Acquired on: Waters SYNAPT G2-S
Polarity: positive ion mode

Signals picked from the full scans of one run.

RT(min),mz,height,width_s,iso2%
2.85,227.128,1.3e3,46,-
2.85,202.108,1.2e3,67,-
2.85,261.110,1.0e3,144,-
2.85,137.097,9.8e2,95,-
2.85,243.146,9.0e2,24,-
2.85,221.078,8.1e2,41,-
2.85,211.026,7.7e2,58,-
2.93,491.795,2.9e3,26,-
2.93,448.275,2.6e3,17,-
2.93,223.489,2.2e3,21,-
2.93,164.144,2.0e3,46,-
2.93,167.107,1.8e3,51,-
2.93,462.291,1.7e3,26,-
2.93,197.116,1.6e3,55,-
2.93,144.993,1.4e3,169,-
2.93,269.136,1.4e3,46,-
2.93,279.121,1.4e3,67,-
2.93,293.137,1.2e3,62,-
2.93,321.167,1.1e3,99,-
2.93,135.081,1.1e3,70,-
2.93,382.994,1.1e3,46,-
2.93,376.847,9.9e2,38,-
2.93,131.086,9.6e2,75,-
2.93,146.981,9.5e2,173,-
2.93,191.108,8.3e2,70,-
2.93,346.900,7.6e2,62,-
2.93,133.066,7.5e2,82,-
2.93,312.992,7.0e2,29,-
2.93,416.842,6.3e2,87,-
2.93,293.192,6.1e2,29,-
2.93,186.128,5.3e2,50,-
2.99,209.116,5.4e3,67,-
2.99,125.987,4.7e3,152,-
2.99,434.032,4.4e3,16,-
2.99,433.781,3.3e3,16,-
2.99,172.113,2.7e3,26,-
2.99,253.104,2.6e3,46,-
2.99,265.142,2.4e3,111,-
2.99,164.041,2.4e3,21,-
2.99,633.384,2.2e3,16,-
2.99,347.426,1.8e3,16,-
2.99,211.132,1.8e3,50,-
2.99,123.118,1.6e3,29,-
2.99,445.262,1.5e3,29,-
2.99,149.097,1.4e3,75,-
2.99,105.955,1.4e3,99,-
2.99,295.152,1.4e3,79,-
2.99,235.094,1.4e3,72,-
2.99,163.034,1.3e3,21,-
2.99,143.095,1.3e3,21,-
2.99,167.039,1.2e3,75,-
2.99,370.842,1.2e3,38,-
2.99,109.066,1.2e3,79,-
2.99,189.051,1.1e3,58,-
2.99,323.146,1.0e3,91,-
2.99,241.142,1.0e3,79,-
2.99,183.034,9.6e2,79,-
2.99,330.979,9.4e2,72,-
2.99,323.184,9.3e2,53,-
2.99,233.077,9.3e2,74,-
2.99,311.145,9.2e2,74,-
2.99,224.133,7.9e2,58,-
2.99,111.081,7.6e2,82,-
2.99,239.164,7.5e2,95,-
2.99,103.009,7.2e2,139,-
2.99,147.117,7.0e2,58,-
2.99,207.138,6.1e2,29,-
3.05,776.809,5.1e3,12,-
3.05,249.110,1.9e3,79,-
3.05,171.032,1.6e3,41,-
3.05,504.826,1.5e3,21,-
3.05,315.007,1.4e3,58,-
3.05,253.037,1.3e3,55,-
3.05,283.153,1.3e3,55,-
3.05,165.091,1.1e3,91,-
3.05,337.163,9.7e2,38,-
3.05,151.112,9.1e2,87,-
3.05,318.900,8.6e2,50,-
3.05,328.893,7.8e2,34,-
3.05,169.123,7.8e2,21,-
3.05,203.066,7.2e2,131,-
3.05,141.092,6.9e2,128,-
3.05,205.123,6.9e2,58,-
3.05,185.079,6.9e2,16,-
3.05,175.112,6.7e2,34,-
3.05,123.043,6.6e2,38,-
3.05,280.097,5.4e2,95,-
3.05,358.856,5.1e2,17,-
3.13,350.207,3.2e3,24,-
3.13,492.300,3.1e3,29,-
3.13,536.327,2.0e3,24,-
3.13,221.139,2.0e3,50,-
3.13,504.573,1.6e3,17,-
3.13,404.062,1.6e3,22,-
3.13,265.165,1.4e3,33,-
3.13,672.430,1.3e3,21,-
3.13,171.101,1.3e3,46,-
3.13,290.991,1.2e3,46,-
3.13,231.055,1.1e3,74,-
3.13,121.102,1.1e3,51,-
3.13,190.160,9.6e2,34,-
3.13,133.102,8.6e2,92,-
3.13,156.975,8.4e2,98,-
3.13,320.121,7.7e2,33,-
3.13,145.102,6.6e2,87,-
3.19,223.131,3.3e3,87,-
3.19,207.100,2.7e3,107,-
3.19,191.066,2.7e3,95,-
3.19,267.158,1.4e3,157,-
3.19,321.024,1.3e3,58,-
3.19,145.036,1.3e3,99,-
3.19,238.167,1.2e3,50,-
3.19,325.162,1.2e3,70,-
3.19,389.011,1.0e3,58,-
3.19,194.007,9.9e2,91,-
3.19,181.122,9.5e2,161,-
3.19,125.097,8.8e2,99,-
3.19,181.054,6.4e2,58,-
3.27,297.131,1.1e3,50,-
3.27,119.087,1.0e3,72,-
3.27,163.113,9.1e2,104,-
3.27,180.987,8.5e2,140,-
3.27,165.128,6.7e2,34,-
3.27,159.117,5.5e2,46,-
3.33,652.838,1.7e3,17,-
3.33,783.406,1.0e3,20,-
3.33,139.964,7.4e2,115,-
3.33,164.931,6.5e2,110,-
3.33,194.955,6.3e2,91,-
3.33,245.137,5.8e2,44,-
3.33,209.982,5.3e2,58,-
3.41,490.286,4.1e3,17,-
3.41,190.125,1.4e3,29,-
3.41,682.171,1.1e3,20,-
3.41,199.095,1.0e3,66,-
3.41,818.808,8.0e2,17,-
3.41,320.898,5.4e2,37,-
3.47,653.997,4.4e3,25,-
3.47,784.593,4.3e3,20,-
3.47,784.194,4.1e3,20,-
3.47,261.498,3.6e3,20,-
3.47,654.161,3.0e3,20,-
3.47,783.993,2.9e3,17,-
3.47,560.569,2.7e3,16,-
3.47,305.137,1.8e3,20,-
3.47,560.713,1.8e3,16,-
3.47,267.422,1.4e3,16,-
3.47,818.607,1.4e3,17,-
3.47,105.071,9.6e2,111,-
3.47,298.090,9.3e2,132,-
3.47,267.952,7.8e2,132,-
3.47,266.885,7.5e2,54,-
3.47,109.102,7.2e2,136,-
3.47,218.932,6.0e2,57,-
3.47,303.119,5.8e2,32,-
3.53,267.170,2.6e3,24,-
3.53,560.424,2.6e3,20,-
3.53,580.352,1.8e3,29,-
3.53,320.700,1.8e3,16,-
3.53,560.282,1.6e3,20,-
3.53,225.147,1.1e3,92,-
3.53,307.151,1.1e3,116,-
3.53,560.857,9.5e2,29,-
3.53,197.049,8.9e2,54,-
3.53,238.163,8.7e2,29,-
3.53,255.158,5.0e2,78,-
3.53,122.020,3.8e2,29,-
3.61,534.312,1.8e3,17,-
3.61,263.126,1.4e3,95,-
3.61,634.828,9.6e2,37,-
3.61,143.094,8.2e2,29,-
3.61,280.984,6.6e2,99,-
3.61,124.992,5.7e2,78,-
3.67,620.813,4.0e3,17,-
3.67,181.986,2.2e3,90,-
3.67,430.265,1.9e3,17,-
3.67,303.178,1.0e3,22,-
3.67,213.045,1.0e3,25,-
3.67,650.833,7.5e2,42,-
3.75,341.153,3.2e3,17,-
3.75,391.494,3.2e3,25,-
3.75,521.989,2.1e3,32,-
3.75,781.981,1.8e3,24,-
3.75,216.942,1.0e3,95,-
3.75,178.160,7.2e2,160,-
3.75,195.123,5.8e2,37,-
3.75,244.917,5.6e2,49,-
3.75,187.127,5.0e2,37,-
3.75,149.133,3.7e2,37,-
3.81,624.378,1.2e3,41,-
3.81,238.172,7.1e2,45,-
3.81,108.962,7.1e2,73,-
3.81,270.573,6.0e2,32,-
3.81,610.181,5.6e2,57,-
3.81,180.987,4.9e2,37,-
3.81,300.088,4.7e2,41,-
3.81,267.053,4.3e2,20,-
3.89,137.988,3.5e3,239,-
3.89,391.745,2.5e3,24,-
3.89,521.657,1.8e3,29,-
3.89,162.055,1.7e3,20,-
3.89,239.958,1.3e3,87,-
3.89,177.958,1.2e3,140,-
3.89,154.991,7.5e2,62,-
3.89,255.119,6.9e2,54,-
3.95,296.152,5.0e3,12,-
3.95,191.942,1.5e3,144,-
4.01,217.106,2.8e3,168,-
4.01,647.512,1.5e3,33,-
4.01,460.275,1.3e3,17,-
4.01,257.968,7.9e2,79,-
4.01,301.142,7.8e2,114,-
4.01,715.925,7.4e2,25,-
4.01,119.090,6.6e2,61,-
4.01,302.855,4.9e2,20,-
4.01,182.986,4.0e2,40,-
4.09,586.315,4.3e3,29,-
4.09,586.066,2.2e3,29,-
4.09,686.917,1.8e3,17,-
4.09,221.076,1.7e3,41,-
4.09,114.966,1.6e3,86,-
4.09,578.338,1.6e3,20,-
4.09,179.107,1.2e3,206,-
4.09,304.895,4.8e2,32,-
4.09,111.044,4.8e2,17,-
4.15,781.417,2.4e3,22,-
4.15,474.290,1.8e3,20,-
4.15,781.752,1.4e3,17,-
4.15,139.112,7.7e2,86,-
4.15,155.071,6.2e2,44,-
4.15,201.072,5.0e2,54,-
4.15,182.059,4.9e2,62,-
4.15,545.306,4.5e2,33,-
4.23,715.428,4.1e3,22,-
4.23,416.227,3.0e3,13,-
4.23,586.565,2.7e3,25,-
4.23,271.152,2.0e3,25,-
4.23,586.819,1.5e3,29,-
4.23,291.194,1.2e3,17,-
4.23,202.108,1.1e3,20,-
4.23,347.204,7.6e2,25,-
4.23,165.912,6.3e2,102,-
4.23,117.073,5.2e2,37,-
4.23,219.098,4.2e2,41,-
4.29,221.116,2.4e3,152,-
4.29,681.351,1.3e3,49,-
4.29,327.409,1.2e3,25,-
4.29,370.233,1.2e3,45,-
4.29,462.790,1.1e3,29,-
4.29,462.290,8.8e2,32,-
4.29,143.041,8.0e2,32,-
4.29,370.436,7.8e2,24,-
4.29,327.210,7.6e2,49,-
4.29,616.719,7.3e2,37,-
4.29,149.953,5.7e2,126,-
4.29,414.269,4.6e2,70,-
4.29,100.933,4.0e2,106,-
4.37,140.069,3.6e3,198,-
4.37,777.600,2.8e3,40,-
4.37,681.184,9.1e2,37,-
4.37,124.967,7.2e2,109,-
4.37,195.138,5.8e2,62,-
4.37,236.938,3.9e2,37,-
4.37,224.135,3.5e2,32,-
4.43,307.174,5.0e3,12,-
4.43,481.261,4.5e3,12,-
4.43,296.184,3.4e3,12,-
4.43,647.500,3.2e3,45,-
4.43,128.027,2.9e3,37,-
4.43,437.235,2.8e3,12,-
4.43,133.086,2.0e3,20,-
4.43,243.121,1.7e3,37,-
4.43,177.113,1.4e3,12,-
4.43,188.103,1.4e3,15,-
4.43,130.024,1.3e3,29,-
4.43,616.050,8.7e2,32,-
4.43,287.146,8.5e2,37,-
4.43,622.362,7.9e2,15,-
4.43,681.855,4.7e2,32,-
4.43,159.118,4.0e2,50,-
4.49,777.200,4.7e3,49,-
4.49,462.541,1.0e3,29,-
4.49,189.049,1.0e3,37,-
4.49,226.901,4.4e2,24,-
4.49,172.154,4.1e2,32,-
4.57,776.999,4.2e3,54,-
4.57,193.931,2.6e3,155,-
4.57,518.315,1.6e3,45,-
4.57,370.033,1.4e3,29,-
4.57,137.965,1.0e3,57,-
4.57,363.180,5.4e2,33,-
4.57,523.271,5.1e2,40,-
4.57,280.871,3.7e2,37,-
4.63,427.264,4.8e3,17,-
4.63,231.147,3.5e3,33,-
4.63,776.799,3.1e3,49,-
4.63,640.394,3.0e3,25,-
4.63,320.701,2.2e3,12,-
4.63,241.105,1.8e3,21,-
4.63,777.796,1.2e3,52,-
4.63,195.913,8.0e2,156,-
4.63,181.056,6.7e2,20,-
4.63,815.409,5.9e2,17,-
4.63,817.423,5.4e2,45,-
4.63,313.094,5.1e2,29,-
4.63,195.931,4.9e2,90,-
4.71,777.401,4.7e3,49,-
4.71,205.082,1.8e3,25,-
4.71,815.004,1.6e3,37,-
4.71,263.128,1.4e3,29,-
4.71,815.207,1.2e3,29,-
4.71,681.520,7.4e2,40,-
4.71,695.693,6.2e2,24,-
4.71,533.251,5.8e2,61,-
4.71,229.121,5.3e2,20,-
4.71,679.167,4.6e2,40,-
4.77,271.116,2.2e3,12,-
4.77,111.969,1.6e3,189,-
4.77,814.805,1.2e3,45,-
4.77,132.062,8.3e2,17,-
4.77,239.165,7.9e2,29,-
4.77,814.602,7.2e2,29,-
4.77,205.123,5.0e2,54,-
4.77,193.084,4.8e2,29,-
4.77,126.972,4.5e2,98,-
4.77,122.965,4.4e2,37,-
4.77,147.118,4.2e2,37,-
4.85,648.000,4.8e3,49,-
4.85,291.112,4.4e3,33,-
4.85,650.658,3.8e3,12,-
4.85,146.061,2.3e3,29,-
4.85,118.066,2.0e3,33,-
4.85,679.340,1.4e3,24,-
4.85,679.677,8.3e2,37,-
4.85,193.132,7.2e2,94,-
4.85,391.228,6.6e2,32,-
4.85,291.156,6.4e2,49,-
4.85,323.183,6.3e2,49,-
4.85,778.006,6.0e2,25,-
4.85,233.116,5.3e2,119,-
4.85,121.102,4.8e2,49,-
4.85,803.799,3.8e2,29,-
4.90,781.191,3.2e3,37,-
4.90,780.390,2.8e3,40,-
4.90,650.490,1.9e3,29,-
4.90,115.965,1.5e3,172,-
4.90,555.288,8.6e2,115,-
4.90,679.503,8.2e2,29,-
4.90,788.383,6.5e2,24,-
4.90,145.105,5.8e2,29,-
4.90,184.969,4.3e2,24,-
4.90,191.107,3.2e2,40,-
4.96,759.857,5.3e3,20,-
4.96,525.288,5.0e3,12,-
4.96,650.829,4.6e3,37,-
4.96,481.260,4.1e3,17,-
4.96,133.086,3.4e3,25,-
4.96,177.113,2.5e3,17,-
4.96,221.139,2.3e3,12,-
4.96,569.314,2.1e3,17,-
4.96,459.281,1.9e3,17,-
4.96,210.116,1.8e3,49,-
4.96,555.431,8.6e2,49,-
4.96,268.910,7.4e2,123,-
4.96,610.185,5.4e2,62,-
4.96,241.144,3.8e2,29,-
4.96,190.945,3.1e2,25,-
5.04,650.662,4.3e3,29,-
5.04,416.227,2.1e3,17,-
5.04,618.359,2.1e3,20,-
5.04,619.355,1.9e3,20,-
5.04,650.499,1.4e3,42,-
5.04,170.097,1.3e3,172,-
5.04,595.293,1.2e3,20,-
5.04,112.968,7.9e2,148,-
5.10,391.494,3.6e3,24,-
5.10,391.745,3.3e3,17,-
5.10,521.657,3.2e3,12,-
5.10,781.983,1.9e3,24,-
5.10,241.070,1.7e3,42,-
5.10,114.967,1.4e3,49,-
5.10,338.216,9.5e2,24,-
5.10,427.072,7.5e2,17,-
5.10,780.210,6.8e2,33,-
5.18,562.343,2.5e3,21,-
5.18,213.111,4.7e2,37,-
5.18,280.098,3.3e2,29,-
5.18,208.945,3.3e2,29,-
5.24,482.245,3.8e3,24,-
5.24,722.864,1.9e3,17,-
5.24,592.307,9.3e2,17,-
5.24,426.869,8.3e2,21,-
5.24,189.937,6.3e2,114,-
5.24,190.934,5.6e2,123,-
5.24,301.075,5.0e2,65,-
5.32,181.051,7.1e2,82,-
5.32,291.159,5.6e2,62,-
5.32,159.083,5.4e2,118,-
5.38,247.087,2.1e3,17,-
5.38,160.991,8.4e2,25,-
